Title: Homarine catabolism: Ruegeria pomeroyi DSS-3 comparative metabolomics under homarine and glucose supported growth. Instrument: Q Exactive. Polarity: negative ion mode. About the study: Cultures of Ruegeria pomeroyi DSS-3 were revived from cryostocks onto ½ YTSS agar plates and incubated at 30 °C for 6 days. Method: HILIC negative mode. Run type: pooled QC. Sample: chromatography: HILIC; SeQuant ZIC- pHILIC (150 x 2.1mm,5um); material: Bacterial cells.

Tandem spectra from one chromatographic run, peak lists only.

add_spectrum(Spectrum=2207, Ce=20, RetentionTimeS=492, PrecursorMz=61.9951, peaks=[(60.9919,1),(61.9871,100),(61.9952,36)])

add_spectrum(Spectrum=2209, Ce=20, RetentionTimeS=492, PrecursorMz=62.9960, peaks=[(62.9961,100)])

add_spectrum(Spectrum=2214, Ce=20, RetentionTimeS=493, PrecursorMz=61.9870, peaks=[(60.9919,1),(61.9872,100),(61.9952,35)])

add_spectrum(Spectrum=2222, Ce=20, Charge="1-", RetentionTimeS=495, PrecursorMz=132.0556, peaks=[(50.0241,18),(65.0133,37),(67.0289,70),(91.0289,100),(105.0447,54),(132.0556,84)])

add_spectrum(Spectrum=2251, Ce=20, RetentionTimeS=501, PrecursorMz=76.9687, peaks=[(59.9661,4),(76.9688,100)])

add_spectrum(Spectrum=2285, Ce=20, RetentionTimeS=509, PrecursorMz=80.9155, peaks=[(65.0133,2),(80.9156,100)])

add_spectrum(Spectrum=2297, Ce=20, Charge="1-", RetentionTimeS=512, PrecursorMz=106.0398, peaks=[(54.0630,1),(64.0180,14),(65.0133,20),(67.0554,2),(85.9792,1),(106.0398,100)])

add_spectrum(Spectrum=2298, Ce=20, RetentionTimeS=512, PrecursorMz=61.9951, peaks=[(60.9919,1),(61.9871,100),(61.9952,42)])

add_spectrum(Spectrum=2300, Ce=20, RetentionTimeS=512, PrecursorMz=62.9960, peaks=[(60.8862,1),(62.9961,100)])

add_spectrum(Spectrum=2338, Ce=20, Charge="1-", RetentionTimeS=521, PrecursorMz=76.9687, peaks=[(59.9661,4),(76.9688,100)])

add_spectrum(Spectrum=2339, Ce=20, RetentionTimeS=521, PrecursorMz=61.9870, peaks=[(61.9871,100),(61.9952,29)])

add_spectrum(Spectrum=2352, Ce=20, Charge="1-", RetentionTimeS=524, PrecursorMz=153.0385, peaks=[(110.0326,8),(111.0165,13),(129.0273,7),(136.0119,100),(153.0386,55)])

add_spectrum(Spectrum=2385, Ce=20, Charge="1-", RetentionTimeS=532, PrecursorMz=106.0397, peaks=[(64.0180,18),(65.0133,20),(69.8929,1),(69.9184,2),(91.9371,2),(93.9318,2),(106.0398,100)])

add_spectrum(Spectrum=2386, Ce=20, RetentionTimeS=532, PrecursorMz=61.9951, peaks=[(61.9871,100),(61.9951,18)])

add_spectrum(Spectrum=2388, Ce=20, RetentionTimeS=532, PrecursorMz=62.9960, peaks=[(62.0378,1),(62.9842,13),(62.9961,100)])

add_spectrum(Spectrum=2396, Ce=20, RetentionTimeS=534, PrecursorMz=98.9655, peaks=[(64.9922,53),(74.0756,65),(82.9529,100)])

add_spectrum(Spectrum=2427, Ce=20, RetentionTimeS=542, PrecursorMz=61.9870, peaks=[(61.9871,100),(61.9951,16)])

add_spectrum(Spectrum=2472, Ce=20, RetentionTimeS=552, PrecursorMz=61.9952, peaks=[(61.9871,100),(61.9951,14)])

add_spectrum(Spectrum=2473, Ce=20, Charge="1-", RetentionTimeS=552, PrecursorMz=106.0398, peaks=[(56.9296,1),(64.0180,14),(65.0133,21),(72.9016,1),(106.0398,100)])

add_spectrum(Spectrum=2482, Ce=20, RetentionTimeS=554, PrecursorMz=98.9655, peaks=[(51.0343,80),(52.0724,73),(54.9656,79),(64.8951,100),(67.0534,82),(82.9528,97)])

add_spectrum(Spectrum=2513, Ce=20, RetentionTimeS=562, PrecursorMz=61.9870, peaks=[(61.9871,100)])

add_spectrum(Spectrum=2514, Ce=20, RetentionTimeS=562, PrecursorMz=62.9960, peaks=[(62.9842,18),(62.9961,100)])

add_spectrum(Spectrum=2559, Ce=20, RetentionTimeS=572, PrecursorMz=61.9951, peaks=[(61.9871,100)])

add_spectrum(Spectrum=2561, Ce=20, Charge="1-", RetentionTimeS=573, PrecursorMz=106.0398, peaks=[(64.0180,14),(65.0133,18),(77.0205,1),(88.0202,1),(106.0399,100)])

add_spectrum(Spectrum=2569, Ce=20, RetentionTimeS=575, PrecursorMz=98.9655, peaks=[(64.9102,57),(64.9230,56),(82.9529,100)])

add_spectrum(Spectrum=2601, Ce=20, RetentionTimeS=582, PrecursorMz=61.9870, peaks=[(61.9871,100),(61.9952,16)])

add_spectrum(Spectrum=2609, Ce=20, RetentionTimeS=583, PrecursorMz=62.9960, peaks=[(56.4576,1),(59.7018,1),(62.9961,100)])

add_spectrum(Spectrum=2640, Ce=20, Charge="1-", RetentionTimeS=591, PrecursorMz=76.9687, peaks=[(59.9661,4),(76.9688,100)])

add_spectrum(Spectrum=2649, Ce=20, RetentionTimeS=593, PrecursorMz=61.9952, peaks=[(61.9871,100),(61.9952,32)])

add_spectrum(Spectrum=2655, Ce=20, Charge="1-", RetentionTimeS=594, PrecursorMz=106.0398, peaks=[(64.0181,14),(65.0133,22),(101.1054,1),(106.0398,100)])
